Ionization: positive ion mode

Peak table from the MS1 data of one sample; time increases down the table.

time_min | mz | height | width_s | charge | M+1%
3.98 | 728.208 | 3.7e1 | 2 | - | -
3.98 | 640.762 | 3.0e1 | 4 | - | -
3.99 | 158.962 | 6.4e1 | 16 | - | -
4.00 | 130.968 | 3.9e1 | 23 | - | -
4.01 | 111.022 | 2.8e1 | 6 | - | -
4.02 | 610.249 | 5.6e1 | 4 | - | -
4.02 | 128.953 | 3.6e1 | 10 | - | -
4.03 | 209.153 | 7.7e1 | 4 | - | -
4.03 | 191.143 | 5.0e1 | 3 | - | -
4.03 | 632.635 | 2.3e1 | 3 | - | -
4.03 | 401.167 | 1.5e1 | 3 | - | -
4.04 | 141.961 | 3.9e1 | 6 | - | -
4.04 | 661.312 | 3.1e1 | 4 | - | -
4.04 | 661.805 | 1.9e1 | 2 | - | -
4.05 | 186.953 | 2.2e1 | 3 | - | -
4.06 | 452.230 | 4.5e1 | 2 | - | -
4.06 | 549.144 | 1.8e1 | 4 | - | -
4.07 | 618.064 | 6.2e1 | 3 | - | -
4.07 | 1182.215 | 5.7e1 | 2 | 1 | 95
4.07 | 433.113 | 4.9e1 | 3 | - | -
4.08 | 451.122 | 4.6e1 | 4 | - | -
4.08 | 1694.437 | 2.7e1 | 3 | - | -
4.08 | 445.110 | 1.5e1 | 4 | - | -
4.08 | 593.121 | 2.7e1 | 3 | - | -
4.08 | 112.017 | 1.4e1 | 2 | - | -
4.09 | 503.188 | 2.5e1 | 2 | - | -
4.09 | 197.115 | 1.5e1 | 3 | - | -
4.10 | 304.165 | 5.2e1 | 2 | - | -
4.10 | 613.172 | 3.5e1 | 5 | - | -
4.12 | 186.955 | 1.8e1 | 4 | - | -
4.13 | 322.176 | 6.3e1 | 3 | - | -
4.13 | 158.004 | 2.4e1 | 12 | - | -
4.14 | 447.091 | 5.2e1 | 3 | - | -
4.14 | 159.102 | 5.0e1 | 3 | - | -
4.14 | 691.644 | 3.8e1 | 4 | - | -
4.15 | 589.111 | 1.8e1 | 5 | - | -
4.16 | 587.132 | 6.4e1 | 5 | - | -
4.16 | 567.338 | 5.1e1 | 3 | - | -
4.16 | 620.075 | 2.5e1 | 3 | - | -
4.17 | 1747.365 | 5.5e1 | 3 | - | -
4.17 | 1151.282 | 5.1e1 | 4 | 1 | 52
4.17 | 1696.436 | 4.1e1 | 4 | - | -
4.17 | 445.106 | 4.1e1 | 5 | 1 | 35
4.17 | 549.157 | 3.7e1 | 4 | - | -
4.18 | 901.140 | 1.9e1 | 3 | - | -
4.19 | 665.076 | 2.6e1 | 4 | - | -
4.19 | 310.039 | 2.5e1 | 4 | - | -
4.19 | 603.105 | 4.2e1 | 4 | - | -
4.19 | 330.550 | 2.6e1 | 6 | - | -
4.20 | 141.961 | 3.2e1 | 7 | - | -
4.20 | 177.113 | 1.4e1 | 3 | - | -
4.21 | 181.048 | 5.2e1 | 3 | - | -
4.22 | 128.950 | 3.4e1 | 7 | - | -
4.24 | 655.188 | 3.7e1 | 3 | - | -
4.24 | 758.224 | 3.5e1 | 3 | 1 | 29
4.24 | 129.127 | 1.5e1 | 5 | - | -
4.25 | 158.965 | 6.9e1 | 12 | - | -
4.26 | 237.191 | 7.5e1 | 3 | - | -
4.26 | 235.552 | 6.6e1 | 2 | - | -
4.29 | 651.088 | 4.2e1 | 4 | - | -
4.29 | 1838.353 | 3.3e1 | 3 | - | -
4.30 | 617.147 | 7.3e1 | 6 | 1 | 33
4.30 | 1189.315 | 6.5e1 | 3 | 1 | 67
4.30 | 595.519 | 5.8e1 | 3 | - | -
4.30 | 553.305 | 2.2e1 | 4 | - | -
4.30 | 1837.391 | 6.9e1 | 2 | - | -
4.30 | 1213.261 | 5.8e1 | 4 | - | -
4.30 | 529.049 | 2.8e1 | 4 | - | -
4.31 | 633.113 | 4.7e1 | 5 | - | -
4.31 | 1246.227 | 2.0e1 | 3 | 1 | 89
4.32 | 647.084 | 1.4e1 | 4 | - | -
4.33 | 577.149 | 6.7e1 | 4 | - | -
4.34 | 787.226 | 3.9e1 | 3 | - | -
4.34 | 627.160 | 1.7e1 | 4 | - | -
4.35 | 593.144 | 4.8e1 | 12 | - | -
4.35 | 918.365 | 2.1e1 | 6 | - | -
4.35 | 113.964 | 4.6e1 | 8 | - | -
4.35 | 186.960 | 2.1e1 | 3 | - | -
4.36 | 581.147 | 2.3e1 | 4 | - | -
4.37 | 741.203 | 5.2e1 | 4 | 1 | 54
4.38 | 158.965 | 6.6e1 | 6 | - | -
4.38 | 130.965 | 4.5e1 | 5 | - | -
4.39 | 536.229 | 7.5e1 | 3 | - | -
4.39 | 518.218 | 5.4e1 | 3 | - | -
4.40 | 105.034 | 6.6e1 | 3 | - | -
4.41 | 1513.390 | 6.9e1 | 3 | - | -
4.41 | 755.172 | 5.3e1 | 2 | - | -
4.41 | 771.202 | 3.8e1 | 5 | - | -
4.41 | 1543.372 | 7.6e1 | 2 | - | -
4.43 | 1574.391 | 6.9e1 | 3 | - | -
4.43 | 802.176 | 4.8e1 | 4 | - | -
4.43 | 785.202 | 4.5e1 | 4 | - | -
4.43 | 1464.276 | 3.4e1 | 4 | - | -
4.43 | 840.102 | 3.0e1 | 4 | - | -
4.43 | 1273.286 | 2.4e1 | 4 | - | -
4.44 | 680.088 | 4.9e1 | 3 | - | -
4.44 | 1465.302 | 3.9e1 | 4 | - | -
4.44 | 1466.279 | 2.2e1 | 4 | - | -
4.45 | 219.103 | 5.3e1 | 4 | - | -
4.45 | 1305.287 | 2.6e1 | 4 | - | -
